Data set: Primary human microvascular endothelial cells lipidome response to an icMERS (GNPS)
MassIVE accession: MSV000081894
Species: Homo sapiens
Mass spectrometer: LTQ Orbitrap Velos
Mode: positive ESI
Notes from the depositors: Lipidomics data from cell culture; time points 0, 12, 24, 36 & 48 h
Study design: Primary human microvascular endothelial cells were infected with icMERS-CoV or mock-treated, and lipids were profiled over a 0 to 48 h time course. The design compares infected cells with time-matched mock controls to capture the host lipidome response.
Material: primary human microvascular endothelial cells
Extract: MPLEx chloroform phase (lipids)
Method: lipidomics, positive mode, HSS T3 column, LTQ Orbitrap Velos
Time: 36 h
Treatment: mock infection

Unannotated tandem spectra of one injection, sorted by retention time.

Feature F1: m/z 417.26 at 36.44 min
moz = { 305.1306,361.1933,417.2560 };
rel_int = { 15.9,100.0,15.4 };

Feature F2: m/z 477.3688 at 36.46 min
moz = { 102.1407,151.0884,417.3766,419.3289,420.2071,421.3719,431.5067,441.4916,458.3637,459.4181,460.3334 };
rel_int = { 4.7,12.1,4.5,4.2,6.4,19.8,4.5,11.5,7.4,100.0,7.3 };

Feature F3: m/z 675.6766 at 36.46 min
moz = { 105.8997,110.1020,147.1932,148.0706,179.9640,184.0736,185.0771,186.0787,201.9034,202.8371,240.2659,262.7261,344.7530,447.4253,545.2835,563.2100,563.3001,619.3891,669.5327 };
rel_int = { 5.2,5.0,5.9,5.6,4.6,100.0,32.6,15.0,5.3,7.1,4.8,5.3,5.7,6.1,11.3,22.7,12.2,6.9,6.2 };

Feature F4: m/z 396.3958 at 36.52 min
moz = { 151.1873,312.3268,350.3764,378.3680,379.3328 };
rel_int = { 4.4,4.3,7.8,100.0,18.3 };

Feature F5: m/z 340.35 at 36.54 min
moz = { 284.3020,305.3376,323.3316 };
rel_int = { 4.3,48.8,100.0 };

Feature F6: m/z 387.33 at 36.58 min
moz = { 173.1683,191.2059,201.1696,219.2133,255.2023,331.3697,370.3986 };
rel_int = { 9.0,4.3,95.0,11.7,5.2,7.5,100.0 };

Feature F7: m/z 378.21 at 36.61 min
moz = { 123.0269,124.0295,138.0223,141.1775,149.1876,155.1115,169.0362,171.1929,223.2849,231.1094,236.2356,238.1767,280.2223,294.6762,315.2184,320.3876,321.2455,322.2584,343.2793,359.2403,360.3513,361.3219 };
rel_int = { 13.9,6.7,5.4,8.9,5.0,5.7,8.1,10.0,5.4,10.7,8.7,7.7,7.7,7.0,7.5,5.1,5.4,60.8,15.2,6.3,100.0,39.3 };

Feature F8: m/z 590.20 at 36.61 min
moz = { 104.1069,113.0611,133.0854,165.0919,190.2267,273.2505,275.8523,281.7072,291.2306,292.7622,316.0519,332.3301,390.3341,534.3793,572.5128,590.1964 };
rel_int = { 6.8,5.7,14.0,6.4,6.1,5.7,4.5,4.5,8.8,4.4,4.8,5.0,4.9,5.7,5.0,100.0 };

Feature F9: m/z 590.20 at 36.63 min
moz = { 284.2432,364.2728,435.4285,447.3689,460.3793,477.5294,478.4014,490.4674,516.3567,529.5590,530.4277,531.5602,532.5676,533.5322,545.3993,554.5308,555.4116,571.5434,572.5345,573.5114,574.5168,582.2842 };
rel_int = { 5.3,6.1,4.5,5.1,5.6,8.0,4.5,7.1,7.1,15.4,11.6,10.3,10.8,5.6,10.5,5.2,11.8,27.1,42.9,100.0,5.2,8.9 };

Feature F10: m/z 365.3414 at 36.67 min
moz = { 95.0855,97.1011,109.1013,111.1168,113.0598,123.0807,123.1170,127.0756,137.0965,137.1328,141.0913,151.1122,151.1485,155.1071,165.1276,165.1642,169.1226,179.1438,179.1799,319.3363,347.3318,365.3419 };
rel_int = { 52.2,29.6,88.5,25.0,100.0,35.5,83.1,32.0,46.3,77.2,33.0,23.0,63.5,46.7,23.3,28.7,20.0,28.2,19.3,19.9,31.8,62.1 };

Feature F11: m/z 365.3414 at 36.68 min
moz = { 137.1204,169.1246,179.1984,183.1202,197.0973,207.1793,211.1363,221.2476,225.1444,235.2189,239.2076,249.2507,253.2236,263.2835,267.2278,281.2141,291.2524,295.2028,309.2870,319.3405,329.3662,347.3483 };
rel_int = { 10.3,11.8,11.1,9.7,15.4,8.3,15.2,7.6,22.2,6.8,24.9,7.2,19.4,6.6,19.7,28.9,10.9,16.8,12.6,26.2,10.7,100.0 };

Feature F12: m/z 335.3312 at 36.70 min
moz = { 95.0853,97.0646,97.1011,107.0857,109.1012,111.0807,111.1169,121.1013,123.1170,125.0962,135.1171,137.1328,139.1121,149.1328,151.1483,163.1485,165.1638,167.1433,177.1641,181.1590,191.1800,335.3329 };
rel_int = { 42.7,24.6,30.9,25.4,65.4,13.3,34.5,39.7,66.5,48.3,25.1,27.5,19.8,35.2,13.5,14.0,7.9,27.6,11.4,8.3,19.6,100.0 };

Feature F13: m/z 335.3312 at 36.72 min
moz = { 95.1314,97.1218,111.1190,121.1491,123.0764,125.1510,135.1237,139.1287,149.1415,151.0995,167.1010,177.2069,191.2089,205.2245,209.2006,233.2144,247.2051,277.2604,291.3011,317.3504,318.0289 };
rel_int = { 10.2,10.8,5.8,5.9,19.4,11.3,6.6,5.0,8.2,7.6,26.9,5.4,29.7,6.2,6.9,13.9,7.0,5.6,5.9,100.0,4.1 };

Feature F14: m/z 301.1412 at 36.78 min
moz = { 98.1376,107.1335,153.0915,157.1615,171.1001,179.1654,189.2338,197.2538,213.1825,218.0240,223.2060,240.2822,242.0373,243.0848,245.2314,253.2561,255.2284,256.1188,265.1324,273.3379,283.1825,284.2150 };
rel_int = { 9.1,12.5,12.9,7.1,7.3,9.0,19.7,15.9,12.3,8.7,12.2,46.1,8.1,24.3,68.1,7.7,10.1,16.2,25.3,36.1,100.0,14.6 };

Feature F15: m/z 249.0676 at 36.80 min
moz = { 99.1016,100.1029,112.1041,123.1306,135.1783,154.8606,175.0933,176.1912,189.1891,190.0086,207.1863,219.0958,231.2105,231.9879 };
rel_int = { 4.8,4.8,9.6,36.6,6.3,4.8,14.7,7.2,4.2,7.3,18.1,9.6,100.0,5.0 };

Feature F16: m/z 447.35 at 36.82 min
moz = { 141.1076,148.9977,195.1750,219.2669,223.2179,289.0895,307.2210,321.3101,335.2233,337.2828,341.3904,370.2699,371.3434,373.3743,387.2604,389.4478,391.3225,411.3987,429.3849,430.3629,431.1886 };
rel_int = { 100.0,10.2,17.9,5.0,4.4,99.5,42.2,4.1,4.5,4.1,4.7,5.1,4.6,4.4,5.4,18.2,7.5,5.6,70.5,14.3,10.0 };

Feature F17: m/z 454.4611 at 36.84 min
moz = { 394.3194,422.4781,436.3863,437.3445 };
rel_int = { 9.6,4.2,21.2,100.0 };

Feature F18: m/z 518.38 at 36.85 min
moz = { 203.1066,273.1490,305.1308,361.1930,417.2556,473.3177 };
rel_int = { 4.1,4.2,4.6,100.0,92.3,27.0 };

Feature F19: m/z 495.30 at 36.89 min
moz = { 308.6704,323.2692,437.4323,439.2195,448.4828,459.4921,476.6628,477.4232,478.4987 };
rel_int = { 7.0,4.3,28.9,15.9,100.0,8.0,12.6,53.9,41.3 };

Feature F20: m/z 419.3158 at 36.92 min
moz = { 71.0937,127.1386,141.1411,149.0050,261.1376,275.1736,279.1642,289.2694,293.1922,307.1679,362.3171,363.2666,401.3589 };
rel_int = { 15.5,93.1,24.8,26.8,28.8,100.0,6.8,31.8,44.1,14.3,6.5,17.1,10.1 };

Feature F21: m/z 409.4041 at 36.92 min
moz = { 95.0855,97.1011,99.0801,107.0860,109.1013,111.1169,121.1011,123.1170,125.1325,127.1117,135.1167,137.1328,139.1486,149.1329,151.1486,163.1488,165.1642,177.1636,179.1798,191.1798,391.3905,409.4054 };
rel_int = { 48.1,53.7,14.1,7.2,92.9,56.5,11.8,100.0,26.5,10.9,8.5,45.0,6.8,12.0,56.0,15.1,27.7,7.8,9.5,21.2,16.8,27.8 };

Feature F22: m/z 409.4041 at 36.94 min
moz = { 109.1103,111.1348,123.1157,125.1214,137.1742,139.0609,153.1053,165.1324,179.1436,191.2255,193.1862,207.2369,225.1814,233.2660,249.2480,267.3258,353.2919,367.3539,373.3881,391.3610,392.3877 };
rel_int = { 11.1,7.8,13.4,11.2,7.2,5.0,4.4,11.8,5.6,5.5,10.6,5.9,4.1,4.8,7.2,4.3,6.5,4.1,18.5,100.0,5.7 };

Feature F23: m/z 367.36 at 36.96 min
moz = { 95.0679,109.0244,111.0736,123.0771,137.1229,149.1958,151.1504,163.1781,165.1816,205.2538,241.2825,255.2720,269.2718,283.3320,291.3138,293.2225,309.2758,311.2249,321.3161,331.3256,349.3217,350.3511 };
rel_int = { 6.3,8.6,8.2,7.1,6.4,11.0,8.1,5.3,6.0,4.6,6.2,7.2,5.5,5.4,5.2,4.5,5.4,14.1,7.6,30.0,100.0,16.1 };

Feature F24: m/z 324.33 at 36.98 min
moz = { 212.1820,226.2772,236.1172,278.3186,279.1656,282.2640,306.2944,307.3200 };
rel_int = { 8.9,8.0,4.1,12.0,100.0,10.6,44.2,18.7 };

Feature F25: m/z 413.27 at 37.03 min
moz = { 139.1833,171.1077,173.1273,245.2613,269.2853,283.1210,287.2648,301.1301,324.9863,329.3510,339.2246,343.3309,352.3729,355.2556,357.2726,367.3224,368.3630,377.4643,382.4702,394.6773,395.3952,396.4370 };
rel_int = { 6.1,7.0,6.2,17.0,7.0,7.8,8.8,52.2,5.8,8.7,9.7,6.9,7.2,24.8,45.7,7.2,7.8,11.9,5.7,24.7,100.0,41.4 };

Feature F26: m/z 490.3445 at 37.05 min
moz = { 321.1250,322.1296,336.3626,377.1877,378.1914,434.2541 };
rel_int = { 10.9,16.2,4.9,39.8,100.0,30.4 };

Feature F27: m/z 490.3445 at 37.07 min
moz = { 378.2043,433.3539,434.2752,472.4848,473.4546 };
rel_int = { 7.9,15.8,100.0,10.7,10.1 };

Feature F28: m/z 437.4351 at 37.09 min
moz = { 95.0682,109.1073,111.0753,123.1074,125.1462,137.0955,139.1412,151.1271,153.1151,165.1351,179.1311,191.1697,193.1587,207.2154,233.2108,275.2239,377.2935,391.3536,392.2718,401.3736,419.3925,420.3306 };
rel_int = { 34.5,59.1,40.6,51.6,40.2,43.0,20.8,80.9,16.7,37.9,32.0,25.4,60.9,18.0,19.6,14.5,14.5,15.1,18.0,50.1,100.0,15.5 };

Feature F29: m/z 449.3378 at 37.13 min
moz = { 123.0669,151.1508,165.1353,291.2021,319.0678,347.3049,389.3492,391.3933,393.2376,403.4445,407.3684,413.4850,431.3849,432.4251 };
rel_int = { 9.4,6.8,5.1,5.1,4.8,5.1,10.2,9.4,8.9,7.3,4.0,16.3,100.0,9.5 };

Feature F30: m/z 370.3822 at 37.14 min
moz = { 106.0866,284.3338,310.3099,314.1882,324.3268,325.3297,340.3578,352.3581 };
rel_int = { 5.2,4.1,4.4,13.0,31.0,40.3,6.0,100.0 };

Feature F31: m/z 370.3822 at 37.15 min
moz = { 310.3345,314.2987,324.3106,325.3899,328.3813,342.3511,352.3932,353.3232 };
rel_int = { 4.6,10.0,6.3,12.0,4.3,8.4,100.0,15.4 };

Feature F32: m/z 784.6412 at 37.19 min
moz = { 120.9663,184.0735,207.9987,361.1939,417.2560,473.3185,577.5219,599.5046 };
rel_int = { 14.1,63.5,100.0,56.8,48.3,12.8,24.1,13.1 };

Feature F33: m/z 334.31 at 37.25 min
moz = { 99.0929,101.1161,109.1342,110.1398,111.1201,113.1139,154.1744,159.0403,166.0726,167.1652,171.1668,175.1774,180.1920,250.1848,253.0956,257.0243,271.2840,274.3419,276.2449,278.3311,299.3503,317.1814 };
rel_int = { 25.6,54.2,51.0,24.7,38.4,69.3,20.3,38.7,41.9,73.7,67.5,21.4,80.3,39.0,51.3,33.6,58.7,34.4,56.4,40.4,100.0,95.6 };

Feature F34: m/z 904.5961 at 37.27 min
moz = { 438.3731,567.3944,604.7538,622.4892,641.6141,644.7001,649.6728,719.7150,764.5482,769.7135,812.8942,813.6325,817.5661,818.6918,819.5207,828.8227,868.5066,869.5962,870.4375,875.4512,886.8458,887.7759 };
rel_int = { 23.0,18.0,16.6,15.0,16.4,16.3,24.2,23.4,16.8,16.0,15.0,43.8,100.0,43.2,21.6,16.9,15.6,22.6,19.4,20.0,52.2,84.2 };

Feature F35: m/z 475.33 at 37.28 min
moz = { 167.0013,361.1942,362.1969,363.1995,418.2599,419.2626,475.3264 };
rel_int = { 4.8,9.8,61.9,90.2,36.5,100.0,38.0 };

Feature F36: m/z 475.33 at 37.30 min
moz = { 362.2563,363.2592,417.4169,418.3680,419.3066,457.4533 };
rel_int = { 5.6,10.4,4.2,35.8,100.0,4.2 };

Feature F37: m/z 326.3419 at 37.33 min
moz = { 140.0977,152.9915,181.2138,228.1951,251.0107,255.2883,266.1387,270.3271,280.3121,281.2316,282.9392,290.3547,308.3503,309.2836 };
rel_int = { 6.0,4.5,4.9,8.3,9.7,8.1,10.6,11.5,11.8,7.8,4.1,26.9,100.0,5.7 };

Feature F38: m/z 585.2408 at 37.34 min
moz = { 211.1541,340.0177,475.2384,529.3290,566.4344,567.6150,568.2715 };
rel_int = { 30.3,17.3,4.6,5.6,5.4,44.5,100.0 };

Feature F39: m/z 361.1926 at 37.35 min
moz = { 249.0681,305.1310,361.1938 };
rel_int = { 62.1,100.0,49.4 };

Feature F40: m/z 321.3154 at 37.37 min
moz = { 95.0855,97.0648,97.1011,107.0856,109.1013,111.0806,111.1169,121.1014,123.1170,125.0962,125.1328,135.1171,137.1328,149.1329,151.1484,163.1484,177.1640,191.1803,247.2422,265.0629,303.3052,321.3155 };
rel_int = { 7.2,1.3,10.3,1.2,7.5,2.2,6.7,3.4,4.7,1.3,2.7,4.8,3.0,4.1,1.7,2.6,1.6,1.2,1.3,2.6,19.2,100.0 };

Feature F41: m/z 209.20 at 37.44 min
moz = { 139.1600,149.0506,167.1189,191.0871 };
rel_int = { 9.0,100.0,45.4,81.9 };

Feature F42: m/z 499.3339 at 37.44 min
moz = { 387.2091,443.2721,499.3339 };
rel_int = { 16.6,100.0,14.2 };

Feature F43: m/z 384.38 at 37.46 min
moz = { 298.3112,323.3315,366.3741,384.3846 };
rel_int = { 6.0,100.0,10.2,27.7 };

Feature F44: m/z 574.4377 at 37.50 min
moz = { 199.1754,227.2329,308.3221,311.3878,413.4705,427.4106,455.4182,473.4981,474.4174,475.4989,500.5016,516.4724,518.2474,519.1575,529.4447,538.5291,539.4934,542.5138,555.7103,556.5213,557.4762,565.6180 };
rel_int = { 11.0,13.5,16.4,14.2,10.5,22.3,18.9,21.8,13.9,11.5,12.0,20.6,32.3,16.9,25.7,38.1,37.9,13.3,49.6,100.0,63.5,23.5 };

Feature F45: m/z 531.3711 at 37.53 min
moz = { 179.1362,180.9601,261.2958,264.2849,271.2057,303.1641,304.2053,367.2014,375.2355,399.3849,405.4261,419.6707,455.5341,471.5453,473.5286,475.4245,477.4069,495.6026,496.5013,513.4152,514.3796,522.7356 };
rel_int = { 12.0,6.7,5.2,18.5,7.1,7.7,13.1,6.0,7.3,5.2,9.9,6.3,5.1,15.7,10.5,62.0,5.1,8.3,5.9,100.0,18.3,14.6 };

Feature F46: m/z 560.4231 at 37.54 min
moz = { 394.3858,441.4362,473.3393,475.3001,476.4200,479.2431,499.4058,501.3150,502.4718,503.2628,504.3079,514.5538,517.4413,525.1746,541.5184,542.5655,543.4587 };
rel_int = { 6.3,4.2,100.0,5.9,8.5,5.6,11.2,8.2,7.0,6.5,7.0,4.1,8.5,5.8,7.6,31.9,24.5 };

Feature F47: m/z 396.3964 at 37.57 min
moz = { 123.1514,125.1220,138.1252,139.1398,151.1581,165.1571,267.2938,310.3693,323.3772,336.3482,337.3849,338.3735,340.3481,350.4088,352.3319,354.3310,360.3368,364.3714,366.4061,368.4175,378.3382,379.3705 };
rel_int = { 7.7,7.4,4.6,5.4,4.7,5.0,5.5,10.0,45.8,17.9,8.9,7.6,5.0,5.5,5.3,18.9,12.2,10.0,7.0,23.8,100.0,34.7 };

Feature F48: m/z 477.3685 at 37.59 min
moz = { 123.0952,137.1189,193.1981,349.3388,364.2115,420.3335,421.4171,431.4768,441.4803,458.8606,459.4918,460.3742 };
rel_int = { 6.8,4.2,10.9,4.5,6.2,29.8,58.6,6.1,14.9,12.5,100.0,22.3 };

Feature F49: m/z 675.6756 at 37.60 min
moz = { 175.1114,184.0737,185.0772,186.0771,190.9488,261.0486,318.0315,338.3375,421.2998,447.2649,507.1421,533.6600,552.0964,563.2155,608.5216 };
rel_int = { 5.5,100.0,23.2,9.1,6.6,5.8,5.3,10.3,5.4,5.0,6.2,5.5,4.6,21.6,5.8 };

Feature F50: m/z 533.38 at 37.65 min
moz = { 459.4829,473.4882,474.4122,475.4674,477.5681,497.4910,514.5519,515.5211,516.5908 };
rel_int = { 5.2,100.0,60.6,17.2,8.1,7.5,5.1,59.3,4.5 };

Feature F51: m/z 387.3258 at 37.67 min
moz = { 173.1528,201.1015,219.1255,331.1733,352.4313,369.4224,370.3343 };
rel_int = { 7.9,100.0,9.3,8.3,5.7,13.9,22.8 };

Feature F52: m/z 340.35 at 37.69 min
moz = { 304.3467,305.3381,322.3882,323.3669 };
rel_int = { 8.3,49.4,12.3,100.0 };

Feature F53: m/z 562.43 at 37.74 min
moz = { 267.3097,329.1862,335.3529,407.0724,421.5001,467.1123,467.9164,474.6863,475.4695,499.4191,502.5017,504.5754,505.5919,506.3235,516.5056,527.5007,530.4743,535.3599,543.6519,544.4968,545.5325,553.7991 };
rel_int = { 10.0,15.9,8.8,8.9,8.2,80.8,9.7,14.8,24.5,9.0,13.5,7.4,11.0,19.7,9.1,11.8,7.1,14.0,26.9,100.0,47.4,7.4 };

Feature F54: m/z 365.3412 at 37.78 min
moz = { 95.0855,97.1012,109.1013,111.1169,113.0599,123.0808,123.1170,127.0757,137.0966,137.1329,141.0914,151.1122,151.1486,155.1072,165.1279,165.1642,169.1228,179.1436,179.1801,197.1542,347.3322,365.3418 };
rel_int = { 59.0,36.4,97.9,30.4,85.8,28.4,100.0,30.5,42.4,83.4,25.2,22.9,74.7,34.2,27.0,34.9,20.5,30.1,22.7,18.9,39.0,85.1 };

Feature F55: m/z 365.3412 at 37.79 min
moz = { 109.1451,123.0637,137.1202,151.1258,165.1371,169.1017,179.1817,183.1666,197.1747,207.1828,211.1602,225.2634,239.1716,249.1939,253.2597,267.2316,281.2541,291.3080,295.3044,309.2708,319.3302,347.3157 };
rel_int = { 7.4,9.0,7.9,11.6,7.1,12.1,9.5,9.7,12.9,9.4,14.0,16.9,18.8,9.4,16.1,23.7,27.1,10.3,16.3,16.6,24.7,100.0 };

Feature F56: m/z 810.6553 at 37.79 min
moz = { 110.0214,120.9663,184.0738,207.9989,265.2530,339.2908,603.5354,625.5187 };
rel_int = { 4.8,15.6,53.2,100.0,5.6,6.7,26.7,23.7 };

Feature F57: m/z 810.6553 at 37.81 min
moz = { 208.0023,361.2329,417.2170,473.3099,499.3625,603.6684,625.5756,723.5692,792.7484,793.5923 };
rel_int = { 9.3,4.8,18.4,100.0,17.9,8.2,43.0,9.5,4.8,4.6 };

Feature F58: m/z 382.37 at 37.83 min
moz = { 322.3119,323.3950,354.4236,364.4098,365.4018 };
rel_int = { 4.8,41.3,100.0,40.2,8.4 };

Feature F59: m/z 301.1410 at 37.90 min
moz = { 121.0928,137.1579,139.1252,172.9574,175.2088,179.2310,182.0164,187.2000,197.2344,199.0016,203.0415,213.1226,217.0988,226.2538,227.2035,240.2959,245.2057,245.9670,268.2604,273.2725,283.2740,285.1864 };
rel_int = { 5.3,11.9,15.2,5.0,27.1,10.2,9.3,5.2,5.4,10.6,5.7,11.2,24.9,6.2,24.9,28.9,18.7,11.2,8.0,35.4,100.0,5.2 };

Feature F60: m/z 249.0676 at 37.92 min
moz = { 107.0690,113.0370,123.1509,147.0986,149.1745,151.1768,161.2039,165.2071,173.1473,176.1703,177.2097,179.2219,187.1836,189.2076,191.0504,193.1247,203.0736,207.1633,213.1327,221.0680,231.2257,232.0724 };
rel_int = { 7.9,7.9,19.5,11.0,15.9,17.8,14.2,20.2,6.6,22.5,19.1,15.2,9.3,10.2,12.2,18.6,7.3,14.6,6.5,23.6,100.0,11.2 };

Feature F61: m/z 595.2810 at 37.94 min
moz = { 239.2372,322.0239,539.4021,576.7112,578.2019 };
rel_int = { 43.1,35.4,20.2,5.1,100.0 };

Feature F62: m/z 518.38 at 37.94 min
moz = { 203.1069,273.1488,291.1598,361.1933,406.3275,417.2559,473.3185 };
rel_int = { 4.1,10.5,8.4,45.9,9.0,100.0,77.0 };

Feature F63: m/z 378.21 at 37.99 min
moz = { 97.0648,99.0436,101.0595,115.0761,147.9871,195.0386,203.1349,266.0658,315.1277,321.1295,322.1299,342.6847,350.3734,355.1745,356.8489 };
rel_int = { 18.6,18.3,14.4,16.0,12.2,11.5,13.1,39.6,12.8,24.5,100.0,11.9,17.4,12.6,15.0 };
